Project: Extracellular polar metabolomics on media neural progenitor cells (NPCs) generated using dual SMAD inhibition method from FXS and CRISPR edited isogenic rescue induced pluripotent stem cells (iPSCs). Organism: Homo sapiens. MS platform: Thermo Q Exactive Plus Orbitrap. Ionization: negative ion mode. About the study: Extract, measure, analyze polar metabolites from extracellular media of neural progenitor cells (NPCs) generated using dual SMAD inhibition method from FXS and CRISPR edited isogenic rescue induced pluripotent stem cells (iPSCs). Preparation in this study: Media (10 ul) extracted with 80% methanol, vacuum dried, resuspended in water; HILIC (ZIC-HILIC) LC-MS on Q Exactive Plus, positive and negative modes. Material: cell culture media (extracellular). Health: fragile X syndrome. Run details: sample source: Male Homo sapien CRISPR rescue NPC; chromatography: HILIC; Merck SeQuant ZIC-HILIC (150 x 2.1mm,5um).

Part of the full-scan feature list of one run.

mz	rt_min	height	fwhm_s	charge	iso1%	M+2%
172.062	9.57	3.2e5	6	-	-	-
144.056	9.57	2.7e5	7	-	-	-
201.078	9.57	2.2e5	4	-	-	-
158.046	9.57	2.0e5	6	-	-	-
173.082	9.57	1.8e5	7	-	-	-
135.055	9.57	1.8e5	10	-	-	-
114.018	9.57	1.7e5	78	-	-	-
193.035	9.57	1.5e5	20	-	-	-
108.056	9.57	1.5e5	4	-	-	-
228.089	9.57	1.5e5	4	-	-	-
164.046	9.57	1.5e5	6	-	-	-
135.030	9.57	1.4e5	7	-	-	-
212.094	9.57	1.3e5	6	-	-	-
200.094	9.57	1.2e5	6	-	-	-
205.072	9.57	1.2e5	4	-	-	-
142.040	9.57	1.2e5	4	-	-	-
161.082	9.57	1.1e5	6	-	-	-
120.019	9.57	1.1e5	6	-	-	-
211.073	9.57	1.1e5	4	-	-	-
170.046	9.57	9.6e4	13	-	-	-
199.073	9.57	9.1e4	6	-	-	-
164.082	9.57	9.0e4	14	-	-	-
229.084	9.57	8.9e4	4	-	-	-
162.077	9.57	8.6e4	7	-	-	-
234.933	9.57	8.5e4	33	-	-	-
178.061	9.57	8.4e4	6	-	-	-
139.039	9.57	8.3e4	27	-	-	-
185.046	9.57	8.1e4	13	-	-	-
118.003	9.57	8.0e4	14	-	-	-
244.084	9.57	7.4e4	4	-	-	-
165.077	9.57	7.1e4	7	-	-	-
227.068	9.57	6.9e4	3	-	-	-
142.980	9.57	6.8e4	6	-	-	-
182.046	9.57	6.5e4	9	-	-	-
239.068	9.57	5.9e4	4	-	-	-
238.085	9.57	5.8e4	4	-	-	-
333.060	9.59	1.2e5	9	-	-	-
209.934	9.59	1.0e5	78	-	-	-
158.126	9.59	6.7e4	7	-	-	-
117.055	9.59	6.5e4	19	-	-	-
74.992	9.61	2.2e5	24	-	-	-
138.952	9.61	2.0e5	13	-	-	-
148.006	9.61	1.5e5	14	-	-	-
72.992	9.61	1.4e5	24	-	-	-
172.949	9.61	1.3e5	6	-	-	-
182.996	9.61	1.1e5	19	-	-	-
95.012	9.61	7.5e4	14	-	-	-
92.974	9.61	7.5e4	13	-	-	-
140.011	9.61	6.4e4	24	-	-	-
91.029	9.64	5.2e5	6	-	-	-
201.037	9.64	1.9e5	13	-	-	-
111.055	9.64	9.7e4	13	-	-	-
298.990	9.64	8.9e4	14	-	-	-
181.060	9.64	8.7e4	16	-	-	-
258.921	9.64	8.0e4	55	-	-	-
236.988	9.64	7.2e4	14	-	-	-
131.045	9.64	6.9e4	12	-	-	-
153.030	9.64	6.5e4	12	-	-	-
188.093	9.64	6.0e4	9	-	-	-
239.023	9.64	1.0e5	11	-	-	-
215.032	9.66	3.9e5	13	-	-	-
241.030	9.66	7.8e4	11	-	-	-
221.060	9.66	6.2e4	13	-	-	-
130.086	9.69	6.6e5	9	-	-	-
94.976	9.69	2.3e5	11	-	-	-
225.985	9.69	2.0e5	14	-	-	-
359.120	9.69	1.3e5	9	1	12	-
217.029	9.69	1.2e5	12	-	-	-
146.045	9.69	9.8e4	59	-	-	-
221.012	9.71	4.7e5	12	1	8	-
91.029	9.71	4.4e5	10	-	-	-
317.000	9.71	8.0e4	13	-	-	-
126.019	9.71	7.1e4	9	-	-	-
94.970	9.73	6.8e4	14	-	-	-
122.043	9.73	5.8e4	10	-	-	-
77.968	9.76	5.3e5	37	-	-	-
106.980	9.76	3.8e5	70	-	-	-
120.065	9.76	3.4e5	49	-	-	-
136.990	9.76	9.5e4	24	-	-	-
156.066	9.76	6.4e4	7	-	-	-
195.905	9.76	5.6e4	14	-	-	-
122.975	9.78	5.1e5	88	-	-	-
165.077	9.78	5.7e4	6	-	-	-
252.930	9.79	6.1e4	92	-	-	-
212.937	9.81	8.1e4	43	-	-	-
232.937	9.81	6.4e4	36	-	-	-
132.867	9.81	5.9e4	9	-	-	-
152.001	9.83	5.9e5	85	-	-	-
293.891	9.83	4.3e5	96	-	-	-
74.992	9.83	2.2e5	63	-	-	-
94.991	9.83	2.0e5	6	-	-	-
79.956	9.83	1.1e5	23	-	-	-
103.998	9.83	8.7e4	30	-	-	-
133.051	9.85	4.4e5	16	-	-	-
162.077	9.85	9.8e4	9	-	-	-
167.057	9.85	6.5e4	22	-	-	-
235.921	9.85	6.1e4	65	-	-	-
217.072	9.85	6.0e4	6	-	-	-
193.090	9.88	9.0e4	43	-	-	-
154.050	9.88	6.5e4	27	-	-	-
130.086	9.90	6.4e5	9	1	11	-
180.033	9.90	9.9e4	9	-	-	-
207.014	9.90	7.9e4	13	-	-	-
156.954	9.90	7.7e4	14	-	-	-
166.050	9.90	7.5e4	53	-	-	-
212.057	9.90	7.0e4	10	-	-	-
172.964	9.92	1.6e5	13	-	-	-
172.950	9.92	1.5e5	10	-	-	-
152.985	9.92	1.3e5	11	-	-	-
175.954	9.92	9.8e4	93	-	-	-
303.120	9.92	6.7e4	12	-	-	-
94.991	9.95	2.0e5	7	-	-	-
136.039	9.95	7.8e4	57	-	-	-
157.013	9.95	6.9e4	9	-	-	-
94.976	9.97	2.3e5	11	-	-	-
215.115	9.97	2.0e5	13	-	-	-
95.012	9.97	7.8e4	9	-	-	-
172.949	10.00	1.7e5	19	-	-	-
235.953	10.00	6.2e4	10	-	-	-
263.161	10.02	6.3e4	13	-	-	-
308.155	10.02	9.0e4	11	1	12	-
91.029	10.04	7.3e5	6	-	-	-
122.035	10.04	6.8e5	33	-	-	-
87.007	10.04	5.4e5	19	-	-	-
133.051	10.04	4.5e5	7	-	-	-
108.019	10.04	4.0e5	32	-	-	-
107.024	10.04	3.6e5	39	-	-	-
124.050	10.04	3.2e5	33	-	-	-
146.035	10.04	2.1e5	17	-	-	-
228.089	10.04	1.7e5	3	-	-	-
161.082	10.04	1.4e5	30	-	-	-
120.019	10.04	1.4e5	36	-	-	-
212.094	10.04	1.3e5	21	-	-	-
94.003	10.04	1.3e5	19	-	-	-
178.061	10.04	1.2e5	29	-	-	-
138.030	10.04	1.2e5	23	-	-	-
203.093	10.04	1.1e5	14	-	-	-
135.067	10.04	1.1e5	30	-	-	-
134.071	10.04	1.1e5	32	-	-	-
172.969	10.04	9.0e4	13	-	-	-
140.045	10.04	8.6e4	17	-	-	-
98.035	10.04	8.6e4	6	-	-	-
79.029	10.04	7.5e4	6	-	-	-
213.078	10.04	7.4e4	23	-	-	-
148.051	10.07	6.6e5	32	-	-	-
134.035	10.07	6.2e5	33	-	-	-
234.921	10.07	5.0e5	95	-	-	-
90.970	10.07	4.5e5	118	-	-	-
187.108	10.07	3.0e5	13	-	-	-
172.062	10.07	2.7e5	16	-	-	-
149.046	10.07	2.5e5	16	-	-	-
160.051	10.07	2.2e5	16	-	-	-
177.077	10.07	2.1e5	24	-	-	-
146.071	10.07	2.0e5	32	-	-	-
213.089	10.07	1.7e5	16	-	-	-
158.046	10.07	1.6e5	39	-	-	-
196.062	10.07	1.6e5	13	-	-	-
172.964	10.07	1.5e5	10	-	-	-
206.996	10.07	1.2e5	11	-	-	-
165.077	10.07	1.0e5	13	-	-	-
211.073	10.07	9.7e4	14	-	-	-
132.019	10.07	9.6e4	16	-	-	-
142.040	10.07	9.4e4	14	-	-	-
313.931	10.07	9.3e4	96	-	-	-
118.004	10.07	9.0e4	20	-	-	-
204.088	10.07	8.1e4	14	-	-	-
151.062	10.07	7.8e4	17	-	-	-
132.038	10.07	7.2e4	7	-	-	-
366.053	10.07	6.6e4	57	-	-	-
117.055	10.07	6.0e4	11	-	-	-
152.034	10.07	5.9e4	44	-	-	-
138.055	10.07	5.7e4	10	-	-	-
272.884	10.07	5.6e4	99	-	-	-
156.943	10.09	5.8e5	98	-	-	-
133.051	10.12	4.6e5	6	-	-	-
251.097	10.12	3.6e5	27	1	24	9
116.927	10.12	2.4e5	103	-	-	-
94.991	10.12	2.3e5	4	-	-	-
213.984	10.12	2.1e5	11	-	-	-
91.029	10.14	6.0e5	9	-	-	-
147.067	10.14	4.6e5	40	-	-	-
133.040	10.14	2.2e5	14	-	-	-
190.073	10.14	1.8e5	33	-	-	-
214.073	10.14	1.7e5	16	-	-	-
108.055	10.14	1.6e5	33	-	-	-
191.057	10.14	1.2e5	33	-	-	-
174.066	10.14	1.2e5	16	-	-	-
169.051	10.14	9.8e4	11	-	-	-
162.077	10.14	9.7e4	16	-	-	-
191.093	10.14	9.2e4	14	-	-	-
147.055	10.14	8.9e4	30	-	-	-
115.029	10.14	7.5e4	9	-	-	-
217.072	10.14	7.4e4	16	-	-	-
188.093	10.14	6.8e4	14	-	-	-
269.116	10.14	6.2e4	21	-	-	-
170.081	10.14	6.0e4	7	-	-	-
92.024	10.16	5.0e5	21	-	-	-
175.062	10.16	3.7e5	23	-	-	-
187.062	10.16	2.5e5	17	-	-	-
94.976	10.16	2.2e5	6	-	-	-
